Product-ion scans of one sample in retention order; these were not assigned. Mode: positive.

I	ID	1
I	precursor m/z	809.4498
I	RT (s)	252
	129.100[21]
	204.085[23]
	229.154[19]
	234.108[100]
	430.228[28]
	508.255[21]
	521.811[31]
	639.711[20]
	701.345[35]
	702.350[29]

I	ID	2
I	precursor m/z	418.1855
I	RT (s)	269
	96.081[12]
	309.210[12]
	332.098[14]
	342.124[14]
	346.659[26]
	361.205[15]
	400.168[31]
	400.232[14]
	415.333[16]
	416.351[100]

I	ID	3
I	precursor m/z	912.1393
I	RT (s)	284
	215.095[20]
	425.274[24]
	486.235[24]
	487.233[46]
	517.269[30]
	682.355[100]
	683.356[38]
	684.366[34]
	805.929[20]
	909.892[21]

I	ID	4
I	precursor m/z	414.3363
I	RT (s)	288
	98.096[11]
	112.112[9]
	140.076[8]
	164.153[10]
	238.906[7]
	302.210[8]
	332.210[8]
	401.810[7]
	408.243[9]
	414.336[100]

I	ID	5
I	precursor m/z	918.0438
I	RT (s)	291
	116.069[64]
	167.036[66]
	168.060[62]
	223.124[74]
	337.245[100]
	355.234[62]
	486.327[64]
	574.299[69]
	579.934[71]
	656.333[64]

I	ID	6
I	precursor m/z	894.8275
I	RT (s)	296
	217.117[73]
	232.128[35]
	304.156[31]
	442.267[100]
	443.270[31]
	458.237[37]
	486.234[81]
	487.236[37]
	514.288[52]
	682.356[61]

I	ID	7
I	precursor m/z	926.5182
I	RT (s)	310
	170.092[17]
	183.094[16]
	209.116[14]
	338.007[15]
	574.299[16]
	700.366[15]
	882.488[15]
	922.011[100]
	923.017[23]
	924.001[37]

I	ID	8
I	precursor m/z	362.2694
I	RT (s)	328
	126.053[21]
	204.941[5]
	240.231[75]
	241.236[5]
	261.888[4]
	262.214[60]
	303.241[4]
	307.272[100]
	308.267[6]
	353.243[4]

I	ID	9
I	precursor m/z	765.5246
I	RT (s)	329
	86.093[20]
	114.048[11]
	218.202[15]
	241.241[19]
	262.211[13]
	307.281[11]
	365.274[100]
	366.278[27]
	419.234[11]
	457.145[11]

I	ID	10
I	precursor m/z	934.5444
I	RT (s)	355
	86.093[9]
	168.076[8]
	171.112[9]
	215.138[100]
	216.143[15]
	256.193[9]
	394.979[8]
	458.140[10]
	718.373[10]
	857.849[8]

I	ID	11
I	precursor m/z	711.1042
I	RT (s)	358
	118.083[13]
	167.077[14]
	200.866[19]
	212.105[14]
	215.137[100]
	216.147[25]
	263.140[16]
	333.066[15]
	346.177[13]
	477.230[15]

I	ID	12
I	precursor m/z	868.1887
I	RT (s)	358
	215.137[100]
	216.141[10]
	328.215[9]
	437.189[20]
	438.193[13]
	453.187[25]
	454.189[9]
	480.733[10]
	507.051[9]
	634.018[10]

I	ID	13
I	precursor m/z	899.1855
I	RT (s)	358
	107.962[11]
	213.125[15]
	214.259[11]
	229.154[100]
	341.308[11]
	588.988[12]
	699.410[12]
	753.459[12]
	817.214[11]
	850.795[11]

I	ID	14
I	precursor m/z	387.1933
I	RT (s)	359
	83.050[15]
	147.125[11]
	175.014[100]
	175.047[12]
	176.061[12]
	176.921[14]
	221.027[12]
	254.252[12]
	275.067[11]
	349.239[13]

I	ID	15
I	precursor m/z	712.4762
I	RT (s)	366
	119.082[4]
	121.101[3]
	215.138[7]
	250.252[7]
	251.250[5]
	280.263[100]
	281.266[19]
	282.273[5]
	298.272[12]
	438.201[7]

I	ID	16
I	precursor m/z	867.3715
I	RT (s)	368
	437.193[4]
	453.168[100]
	454.172[30]
	455.166[10]

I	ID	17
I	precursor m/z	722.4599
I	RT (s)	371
	104.106[6]
	110.070[6]
	184.073[21]
	186.076[5]
	229.160[6]
	346.232[6]
	437.195[100]
	438.196[22]
	439.197[7]
	550.494[5]

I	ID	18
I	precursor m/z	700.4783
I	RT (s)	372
	97.100[10]
	173.126[9]
	184.072[11]
	208.223[10]
	238.250[11]
	268.263[100]
	269.265[29]
	343.169[9]
	437.195[19]
	440.165[9]

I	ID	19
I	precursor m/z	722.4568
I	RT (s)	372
	136.070[15]
	184.071[53]
	225.124[10]
	288.924[10]
	311.167[10]
	437.192[100]
	438.195[25]
	494.325[10]
	513.305[10]
	665.276[11]

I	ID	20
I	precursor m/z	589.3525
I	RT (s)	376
	83.046[10]
	120.955[70]
	178.121[14]
	280.182[11]
	286.192[17]
	289.144[100]
	290.142[25]
	306.167[15]
	311.125[15]
	341.130[18]

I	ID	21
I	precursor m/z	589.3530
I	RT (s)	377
	120.954[51]
	122.947[9]
	140.069[8]
	183.899[9]
	190.956[8]
	289.143[100]
	290.146[18]
	291.141[13]
	291.163[9]
	305.127[8]

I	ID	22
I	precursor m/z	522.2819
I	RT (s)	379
	91.052[14]
	123.076[17]
	123.119[15]
	161.144[16]
	177.164[14]
	196.033[15]
	245.221[22]
	335.257[21]
	337.274[100]
	338.280[29]

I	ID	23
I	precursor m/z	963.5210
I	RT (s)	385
	311.260[17]
	337.269[18]
	415.161[15]
	437.199[23]
	482.328[14]
	493.014[13]
	493.256[100]
	494.258[53]
	511.266[46]
	516.294[17]

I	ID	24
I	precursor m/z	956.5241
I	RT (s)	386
	104.107[4]
	311.256[4]
	483.246[17]
	484.258[7]
	520.331[4]
	542.324[100]
	543.327[30]
	544.330[7]
	545.332[3]

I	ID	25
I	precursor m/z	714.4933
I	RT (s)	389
	211.204[5]
	252.267[5]
	282.279[100]
	283.281[22]
	283.325[4]
	284.286[4]
	300.290[17]
	301.294[9]
	437.196[4]
	438.196[4]

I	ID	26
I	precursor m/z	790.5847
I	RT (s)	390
	104.127[19]
	117.090[22]
	175.131[26]
	184.073[89]
	322.271[100]
	323.274[26]
	437.197[21]
	494.326[22]
	527.225[22]
	605.551[21]

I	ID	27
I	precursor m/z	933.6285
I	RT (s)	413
	74.102[4]
	86.092[6]
	104.105[12]
	184.070[5]
	459.247[4]
	478.334[7]
	496.341[100]
	496.426[4]
	497.342[36]
	498.347[11]

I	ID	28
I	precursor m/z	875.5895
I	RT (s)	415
	337.168[10]
	407.012[10]
	420.289[13]
	421.295[13]
	438.298[100]
	439.303[31]
	485.268[14]
	689.639[11]
	736.188[9]
	756.541[11]

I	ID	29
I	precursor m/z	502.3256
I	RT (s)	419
	104.105[22]
	155.006[14]
	173.028[14]
	239.151[15]
	313.274[100]
	314.280[15]
	443.260[27]
	444.261[20]
	445.267[23]
	502.325[15]

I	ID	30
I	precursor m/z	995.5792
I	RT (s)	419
	313.272[66]
	314.278[23]
	339.288[100]
	340.291[19]
	449.270[16]
	467.281[24]
	480.308[29]
	480.344[36]
	482.361[38]
	483.365[19]

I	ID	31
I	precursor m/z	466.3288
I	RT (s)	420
	98.981[19]
	135.115[17]
	155.009[27]
	292.299[100]
	293.301[27]
	297.292[19]
	310.313[23]
	311.313[18]
	327.290[46]
	385.288[21]

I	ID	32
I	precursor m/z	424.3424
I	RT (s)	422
	97.102[16]
	107.082[15]
	111.121[17]
	144.099[21]
	147.113[15]
	176.036[16]
	322.311[100]
	323.316[33]
	323.373[15]
	424.342[53]

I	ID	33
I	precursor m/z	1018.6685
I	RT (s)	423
	339.290[100]
	340.293[13]
	475.281[14]
	476.282[7]
	493.293[12]
	508.376[63]
	509.379[25]
	510.359[12]
	511.308[7]
	511.357[11]

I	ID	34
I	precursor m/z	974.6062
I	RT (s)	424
	198.052[18]
	310.305[18]
	339.287[11]
	464.312[100]
	465.318[24]
	466.323[17]
	508.372[26]
	509.377[12]
	510.357[18]
	511.364[12]

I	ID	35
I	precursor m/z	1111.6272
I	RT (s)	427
	339.288[100]
	340.294[20]
	341.307[57]
	342.306[31]
	475.279[54]
	493.292[29]
	508.381[44]
	510.362[28]
	583.322[34]
	623.321[16]

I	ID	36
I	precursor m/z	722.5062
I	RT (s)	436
	124.994[13]
	133.087[18]
	147.076[18]
	177.106[15]
	184.073[100]
	184.107[18]
	185.077[15]
	247.204[20]
	291.234[19]
	477.231[12]

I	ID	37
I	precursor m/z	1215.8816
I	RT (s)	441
	169.882[8]
	184.071[31]
	184.103[6]
	324.241[7]
	482.796[6]
	504.306[7]
	732.548[8]
	734.567[100]
	735.569[66]
	736.580[21]

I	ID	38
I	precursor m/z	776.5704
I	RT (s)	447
	104.106[23]
	133.085[33]
	177.109[28]
	184.072[100]
	185.075[24]
	257.244[32]
	546.356[25]
	547.358[25]
	721.477[23]
	776.572[34]

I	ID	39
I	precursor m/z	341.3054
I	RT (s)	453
	105.066[14]
	108.091[18]
	109.099[14]
	119.081[15]
	198.143[12]
	236.225[17]
	283.263[100]
	284.264[22]
	296.296[16]
	341.301[16]

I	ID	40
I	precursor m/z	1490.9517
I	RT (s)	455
	89.104[5]
	466.328[100]
	467.333[32]
	468.338[11]
	488.303[5]
	510.393[11]
	535.303[8]
	756.548[5]
	783.597[6]
	978.625[12]

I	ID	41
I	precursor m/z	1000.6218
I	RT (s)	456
	445.266[18]
	488.312[62]
	489.310[18]
	490.323[21]
	532.369[24]
	535.304[100]
	536.306[35]
	537.301[26]
	546.351[20]
	756.550[17]

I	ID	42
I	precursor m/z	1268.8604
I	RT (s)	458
	86.092[13]
	105.104[12]
	184.072[24]
	270.995[12]
	754.559[12]
	756.549[100]
	757.555[54]
	759.360[12]
	760.594[34]
	761.580[13]

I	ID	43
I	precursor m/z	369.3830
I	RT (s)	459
	109.099[9]
	151.088[9]
	185.147[9]
	285.205[8]
	286.893[9]
	318.972[9]
	320.287[9]
	324.326[100]
	325.326[27]
	369.384[14]

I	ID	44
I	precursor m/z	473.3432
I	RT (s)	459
	82.072[10]
	140.067[11]
	151.069[10]
	184.069[11]
	209.017[20]
	237.173[10]
	282.075[12]
	339.284[11]
	357.444[10]
	473.345[100]

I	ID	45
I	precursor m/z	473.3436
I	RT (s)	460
	131.080[12]
	134.973[10]
	167.105[11]
	176.992[12]
	226.127[11]
	339.287[17]
	364.965[12]
	373.241[12]
	379.284[10]
	473.344[100]

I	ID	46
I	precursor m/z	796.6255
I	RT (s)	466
	120.971[10]
	184.073[100]
	185.079[25]
	195.007[15]
	230.160[11]
	339.292[20]
	601.510[14]
	623.497[17]
	723.493[16]
	796.631[15]

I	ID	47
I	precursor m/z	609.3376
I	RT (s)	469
	95.087[7]
	258.105[8]
	264.998[7]
	299.321[7]
	360.249[7]
	402.198[7]
	419.254[7]
	427.660[7]
	505.195[7]
	609.340[100]

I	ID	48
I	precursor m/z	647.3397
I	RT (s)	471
	104.108[6]
	139.060[5]
	184.073[100]
	185.076[8]
	215.150[5]
	228.057[5]
	360.250[5]
	509.387[5]
	529.369[6]
	647.337[35]

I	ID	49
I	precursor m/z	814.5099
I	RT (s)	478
	86.095[7]
	124.999[7]
	146.980[9]
	184.072[100]
	185.074[12]
	361.269[10]
	627.531[9]
	756.551[44]
	757.553[15]
	758.561[9]

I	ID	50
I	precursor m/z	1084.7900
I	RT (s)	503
	697.475[5]
	698.484[9]
	700.492[4]
	756.553[100]
	756.652[7]
	757.555[51]
	758.559[21]

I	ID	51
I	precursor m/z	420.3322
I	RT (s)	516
	87.003[11]
	99.906[10]
	127.108[14]
	153.055[9]
	155.069[10]
	169.036[11]
	171.137[100]
	180.076[9]
	180.995[13]
	254.139[10]

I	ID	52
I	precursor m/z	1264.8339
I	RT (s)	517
	127.898[7]
	154.092[9]
	184.072[25]
	626.488[7]
	727.545[9]
	734.572[100]
	735.569[46]
	736.573[15]
	756.550[9]
	760.664[6]

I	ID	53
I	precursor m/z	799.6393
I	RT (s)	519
	165.116[12]
	166.096[9]
	184.074[100]
	185.077[12]
	195.001[5]
	459.242[7]
	637.306[6]
	659.290[7]
	797.514[5]
	799.631[5]

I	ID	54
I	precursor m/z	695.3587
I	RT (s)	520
	184.070[23]
	337.027[13]
	525.183[19]
	581.244[86]
	582.243[25]
	583.258[15]
	637.309[70]
	638.313[25]
	639.313[16]
	659.286[100]

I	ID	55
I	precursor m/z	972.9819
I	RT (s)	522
	335.219[91]
	336.224[32]
	337.238[27]
	339.245[21]
	637.309[100]
	638.306[69]
	654.332[35]
	656.338[23]
	659.289[63]
	660.291[49]

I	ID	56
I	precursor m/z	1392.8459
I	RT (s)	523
	184.076[9]
	454.158[7]
	640.990[7]
	727.565[8]
	756.550[100]
	756.682[7]
	757.551[26]
	758.637[7]
	760.587[14]
	761.604[10]

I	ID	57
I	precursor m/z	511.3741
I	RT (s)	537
	174.128[24]
	175.109[25]
	202.122[61]
	203.125[24]
	220.131[42]
	230.118[23]
	248.127[100]
	249.129[17]
	257.246[16]
	266.139[61]

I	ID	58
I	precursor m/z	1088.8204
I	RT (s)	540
	697.470[31]
	701.504[13]
	729.517[13]
	742.533[13]
	754.539[16]
	755.535[12]
	756.554[100]
	757.558[68]
	758.547[20]
	768.590[21]

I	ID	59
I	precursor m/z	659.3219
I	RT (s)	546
	76.917[13]
	133.087[13]
	143.090[13]
	452.673[13]
	462.439[14]
	476.372[14]
	491.277[13]
	639.347[18]
	657.359[17]
	659.326[100]

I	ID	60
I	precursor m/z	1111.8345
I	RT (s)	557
	706.540[21]
	728.514[64]
	729.523[40]
	733.565[24]
	734.564[87]
	735.574[26]
	742.559[26]
	754.544[37]
	755.547[39]
	756.556[100]

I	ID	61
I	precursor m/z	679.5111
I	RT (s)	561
	86.092[12]
	125.001[17]
	133.101[10]
	140.070[10]
	169.194[13]
	184.072[100]
	385.223[10]
	495.262[27]
	607.401[17]
	608.413[12]

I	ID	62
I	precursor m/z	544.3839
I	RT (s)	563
	133.066[12]
	151.098[12]
	161.060[24]
	179.071[18]
	197.075[15]
	207.062[32]
	225.074[100]
	230.142[12]
	263.128[11]
	281.133[15]

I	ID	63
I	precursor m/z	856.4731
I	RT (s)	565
	184.073[100]
	284.001[11]
	305.980[68]
	306.029[11]
	308.988[13]
	550.484[12]
	577.525[19]
	599.533[12]
	649.533[11]
	794.600[13]

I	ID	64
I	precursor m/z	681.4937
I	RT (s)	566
	133.082[51]
	177.114[19]
	184.073[100]
	199.123[22]
	607.387[33]
	664.454[16]
	678.500[17]
	678.604[15]
	679.510[15]
	679.587[16]

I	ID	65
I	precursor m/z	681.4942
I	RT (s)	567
	133.083[23]
	184.074[100]
	203.124[32]
	239.140[14]
	607.405[18]
	663.452[20]
	678.504[19]
	678.574[15]
	679.509[19]
	679.583[22]

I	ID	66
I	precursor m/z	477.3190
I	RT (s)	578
	125.059[12]
	133.084[10]
	153.052[38]
	154.063[18]
	193.049[15]
	295.181[13]
	363.159[10]
	365.199[48]
	418.292[9]
	477.321[100]

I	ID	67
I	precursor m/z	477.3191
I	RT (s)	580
	150.113[13]
	153.053[100]
	155.059[16]
	166.156[15]
	287.200[15]
	312.301[25]
	359.183[16]
	365.195[54]
	366.194[33]
	477.321[96]

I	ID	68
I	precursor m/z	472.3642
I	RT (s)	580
	97.030[7]
	107.049[6]
	118.057[7]
	142.971[8]
	153.054[100]
	154.061[19]
	171.066[6]
	226.251[11]
	244.267[6]
	339.065[7]

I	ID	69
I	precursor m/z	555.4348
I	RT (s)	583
	163.112[29]
	179.071[22]
	190.123[61]
	197.079[26]
	208.134[43]
	234.110[29]
	236.127[100]
	252.123[24]
	254.140[84]
	255.138[26]

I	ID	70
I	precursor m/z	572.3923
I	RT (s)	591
	202.123[27]
	203.126[11]
	248.126[46]
	266.137[22]
	267.140[10]
	400.248[21]
	460.264[19]
	512.372[23]
	513.375[13]
	572.392[100]

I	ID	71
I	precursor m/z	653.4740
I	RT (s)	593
	101.068[28]
	201.128[20]
	246.147[20]
	247.171[18]
	274.142[18]
	275.145[19]
	292.155[100]
	306.152[17]
	310.165[35]
	352.174[18]

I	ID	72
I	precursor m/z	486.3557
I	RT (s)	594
	101.060[15]
	111.043[12]
	135.015[12]
	158.801[14]
	179.122[13]
	213.134[12]
	254.240[11]
	374.229[24]
	376.235[18]
	486.353[100]

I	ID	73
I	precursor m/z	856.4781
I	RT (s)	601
	135.022[13]
	184.074[39]
	283.020[17]
	284.000[17]
	303.988[20]
	305.978[100]
	306.977[19]
	853.672[13]
	854.606[16]
	856.488[17]

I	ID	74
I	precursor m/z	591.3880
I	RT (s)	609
	104.104[20]
	167.071[23]
	209.117[13]
	213.076[100]
	269.133[14]
	287.148[14]
	310.310[44]
	421.273[13]
	481.277[13]
	588.555[17]

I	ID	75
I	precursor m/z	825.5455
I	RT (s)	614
	146.981[16]
	162.959[19]
	184.073[100]
	185.077[18]
	305.980[34]
	523.481[17]
	647.499[19]
	755.536[18]
	756.549[44]
	757.547[24]

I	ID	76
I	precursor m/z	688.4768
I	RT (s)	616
	184.073[24]
	205.083[22]
	215.069[15]
	251.092[100]
	253.096[14]
	269.102[82]
	270.104[24]
	308.157[17]
	686.481[14]
	688.476[52]

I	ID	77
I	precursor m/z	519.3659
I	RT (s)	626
	149.055[10]
	183.053[8]
	271.185[8]
	295.112[16]
	407.244[39]
	408.245[8]
	409.257[9]
	419.271[8]
	516.780[8]
	519.364[100]

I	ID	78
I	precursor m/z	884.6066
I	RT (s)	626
	283.019[10]
	305.979[8]
	306.031[8]
	306.977[9]
	604.542[7]
	697.458[6]
	726.564[6]
	861.469[6]
	882.483[9]
	884.608[100]

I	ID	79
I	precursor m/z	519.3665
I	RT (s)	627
	77.001[7]
	187.160[7]
	295.115[15]
	349.414[7]
	403.363[7]
	407.240[38]
	408.243[10]
	477.079[6]
	516.365[8]
	519.365[100]

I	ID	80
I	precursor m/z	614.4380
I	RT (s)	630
	87.040[18]
	177.116[17]
	222.250[15]
	226.032[15]
	261.168[15]
	324.983[15]
	390.194[20]
	502.315[51]
	505.370[15]
	614.438[100]

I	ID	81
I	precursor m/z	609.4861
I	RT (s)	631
	121.064[19]
	168.102[12]
	202.122[14]
	204.138[83]
	266.140[13]
	276.122[100]
	277.125[29]
	294.131[15]
	350.199[13]
	517.110[12]

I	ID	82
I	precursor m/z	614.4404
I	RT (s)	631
	121.065[9]
	134.088[9]
	151.096[9]
	155.179[9]
	311.319[11]
	390.187[10]
	391.196[12]
	502.316[50]
	504.316[14]
	614.439[100]

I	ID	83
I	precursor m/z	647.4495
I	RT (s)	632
	103.072[13]
	124.087[17]
	165.077[12]
	254.072[12]
	262.246[13]
	264.268[13]
	266.255[12]
	473.262[11]
	536.325[19]
	647.445[100]

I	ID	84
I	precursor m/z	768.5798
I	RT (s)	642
	124.995[7]
	146.984[27]
	151.145[8]
	184.073[100]
	195.004[29]
	577.519[32]
	578.522[13]
	587.491[8]
	709.522[20]
	768.577[13]

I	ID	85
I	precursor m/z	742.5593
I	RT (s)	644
	146.980[18]
	184.073[100]
	195.003[12]
	551.502[8]
	603.532[17]
	605.549[16]
	683.501[13]
	697.470[8]
	738.545[8]
	742.559[11]

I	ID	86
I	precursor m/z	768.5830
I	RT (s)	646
	164.010[12]
	184.072[100]
	185.075[11]
	195.003[79]
	339.289[12]
	577.517[58]
	579.524[11]
	628.534[12]
	711.496[12]
	768.578[21]

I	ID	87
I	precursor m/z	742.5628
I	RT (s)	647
	135.112[9]
	146.982[17]
	184.073[100]
	195.005[15]
	197.114[8]
	239.238[12]
	551.506[10]
	573.485[11]
	603.533[9]
	681.467[12]

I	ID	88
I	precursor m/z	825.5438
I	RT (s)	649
	184.071[30]
	305.981[14]
	551.510[13]
	573.482[17]
	697.480[23]
	698.481[14]
	754.531[14]
	756.551[100]
	757.553[24]
	822.625[16]

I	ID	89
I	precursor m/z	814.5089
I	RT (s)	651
	146.980[32]
	184.072[100]
	203.128[13]
	207.998[11]
	323.109[13]
	361.265[12]
	362.154[13]
	698.471[14]
	756.551[47]
	757.554[25]

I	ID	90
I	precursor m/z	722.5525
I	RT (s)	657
	86.095[17]
	163.999[9]
	184.073[100]
	185.073[12]
	323.146[9]
	542.492[22]
	605.763[9]
	666.476[16]
	685.431[10]
	722.549[82]

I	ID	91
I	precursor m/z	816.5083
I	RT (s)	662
	146.979[21]
	164.995[16]
	184.070[100]
	323.127[16]
	552.503[15]
	573.498[22]
	697.477[34]
	756.558[58]
	757.558[34]
	758.539[16]

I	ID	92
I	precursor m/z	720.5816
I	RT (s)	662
	97.104[6]
	101.070[7]
	101.106[7]
	123.115[6]
	124.999[7]
	184.072[100]
	185.075[11]
	316.121[9]
	559.496[7]
	609.950[8]

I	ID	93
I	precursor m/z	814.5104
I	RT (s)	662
	101.065[14]
	146.980[32]
	184.073[100]
	551.497[15]
	628.529[26]
	697.477[16]
	698.479[16]
	756.554[64]
	757.556[27]
	810.604[18]

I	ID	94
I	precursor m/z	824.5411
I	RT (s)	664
	86.094[25]
	146.981[32]
	184.071[24]
	295.121[22]
	334.168[30]
	374.163[29]
	697.481[46]
	698.482[22]
	756.550[100]
	757.552[47]

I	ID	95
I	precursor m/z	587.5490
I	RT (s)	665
	101.056[5]
	146.030[5]
	216.099[4]
	242.075[4]
	316.959[4]
	369.270[4]
	467.193[4]
	489.354[4]
	585.513[5]
	587.549[100]

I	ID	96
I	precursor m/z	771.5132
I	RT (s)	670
	146.979[20]
	164.006[12]
	184.073[100]
	185.074[15]
	195.002[42]
	307.084[11]
	563.540[14]
	709.512[14]
	756.539[10]
	771.521[11]

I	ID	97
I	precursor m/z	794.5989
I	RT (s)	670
	86.094[14]
	111.089[10]
	146.981[16]
	184.073[100]
	185.073[18]
	195.001[24]
	339.281[29]
	603.534[18]
	604.539[14]
	736.542[11]

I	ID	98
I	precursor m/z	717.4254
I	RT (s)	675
	175.162[13]
	184.071[100]
	281.292[12]
	311.785[12]
	420.241[13]
	497.279[88]
	497.347[17]
	498.287[13]
	499.288[12]
	717.427[30]

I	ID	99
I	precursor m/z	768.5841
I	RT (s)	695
	146.980[17]
	184.072[100]
	195.002[40]
	577.516[34]
	578.523[23]
	625.509[20]
	626.523[18]
	709.507[35]
	711.488[18]
	768.587[58]

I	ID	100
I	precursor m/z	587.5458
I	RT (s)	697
	176.062[8]
	284.199[7]
	284.276[5]
	351.224[8]
	457.034[7]
	495.395[8]
	544.475[7]
	583.198[6]
	585.524[6]
	587.544[100]

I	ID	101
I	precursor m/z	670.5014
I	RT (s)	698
	273.258[13]
	277.132[19]
	278.036[15]
	311.294[18]
	312.295[20]
	428.988[17]
	558.377[40]
	559.374[20]
	560.389[21]
	670.502[100]

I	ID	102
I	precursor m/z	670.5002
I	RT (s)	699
	87.042[16]
	109.070[17]
	119.087[19]
	310.221[14]
	311.297[16]
	418.278[13]
	558.375[30]
	559.378[26]
	629.359[17]
	670.503[100]

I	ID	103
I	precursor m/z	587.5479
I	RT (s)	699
	135.006[14]
	191.030[10]
	215.104[14]
	265.176[12]
	274.202[10]
	387.235[16]
	389.232[13]
	407.136[17]
	437.928[11]
	587.546[100]

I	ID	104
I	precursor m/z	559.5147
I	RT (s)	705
	87.042[14]
	90.973[20]
	132.990[17]
	134.996[11]
	177.105[14]
	240.232[12]
	458.280[14]
	513.417[12]
	557.610[15]
	559.511[100]

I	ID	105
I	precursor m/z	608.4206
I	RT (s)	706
	87.040[13]
	205.106[15]
	249.008[13]
	280.264[13]
	282.315[35]
	283.264[15]
	338.844[13]
	382.200[15]
	606.418[23]
	608.419[100]

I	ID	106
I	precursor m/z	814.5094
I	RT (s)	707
	144.076[16]
	146.980[20]
	184.074[100]
	185.083[14]
	208.005[23]
	215.167[17]
	697.478[26]
	756.556[49]
	757.557[46]
	810.590[17]

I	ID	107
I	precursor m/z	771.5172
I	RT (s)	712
	86.093[22]
	146.982[15]
	151.806[15]
	184.075[100]
	185.078[18]
	195.002[56]
	245.085[13]
	249.785[13]
	263.087[14]
	577.520[13]

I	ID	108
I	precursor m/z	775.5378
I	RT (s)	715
	113.083[21]
	164.010[29]
	177.111[25]
	184.073[100]
	194.999[49]
	339.377[18]
	719.472[17]
	733.516[20]
	772.280[17]
	775.534[47]

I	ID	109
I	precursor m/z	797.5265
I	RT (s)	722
	107.093[18]
	146.978[23]
	184.073[100]
	195.004[53]
	340.287[21]
	341.302[20]
	459.248[18]
	461.262[17]
	589.548[19]
	735.544[22]

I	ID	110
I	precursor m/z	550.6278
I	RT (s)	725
	71.944[16]
	172.005[15]
	173.136[17]
	192.898[14]
	226.944[16]
	280.149[13]
	282.279[14]
	309.193[13]
	310.922[12]
	550.631[100]

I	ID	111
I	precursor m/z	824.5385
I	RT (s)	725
	146.982[44]
	552.518[26]
	573.487[28]
	574.491[19]
	697.475[43]
	698.472[16]
	755.538[15]
	756.546[100]
	756.640[15]
	757.554[41]

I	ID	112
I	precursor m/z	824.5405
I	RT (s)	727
	146.981[21]
	184.073[19]
	465.238[13]
	552.515[13]
	573.478[23]
	697.476[57]
	756.552[100]
	757.556[31]
	758.551[21]
	768.493[13]

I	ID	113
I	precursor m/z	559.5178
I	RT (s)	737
	158.966[14]
	162.991[14]
	164.000[10]
	216.926[11]
	296.172[12]
	302.822[11]
	351.210[12]
	474.165[12]
	538.347[12]
	559.515[100]

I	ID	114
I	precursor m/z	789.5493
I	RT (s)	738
	184.073[100]
	185.076[22]
	198.978[9]
	279.086[11]
	353.156[13]
	677.437[11]
	729.533[11]
	786.598[12]
	787.599[10]
	789.552[35]

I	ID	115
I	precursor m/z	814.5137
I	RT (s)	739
	146.983[32]
	184.074[56]
	185.078[22]
	207.996[34]
	244.180[23]
	573.490[25]
	697.473[29]
	754.540[25]
	756.550[100]
	757.558[45]

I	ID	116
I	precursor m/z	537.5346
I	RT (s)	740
	133.087[16]
	162.992[14]
	176.068[12]
	256.260[14]
	263.106[13]
	268.258[14]
	282.277[100]
	283.288[24]
	309.336[12]
	353.092[14]

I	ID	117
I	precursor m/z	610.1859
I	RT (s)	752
	111.125[20]
	147.062[22]
	221.084[32]
	282.319[21]
	285.009[44]
	299.064[38]
	355.069[100]
	357.065[41]
	373.071[21]
	418.996[25]

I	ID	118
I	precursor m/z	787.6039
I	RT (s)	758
	86.095[7]
	106.023[6]
	184.072[100]
	185.075[11]
	186.079[8]
	279.086[12]
	297.101[9]
	353.168[8]
	726.508[7]
	785.607[7]

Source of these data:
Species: Homo sapiens
Mass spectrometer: maXis
This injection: method: maXis; material: sputum; time: day -66; clinical group: non-cystic fibrosis
Data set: Rapid Response non-CF1
Keywords: sputum
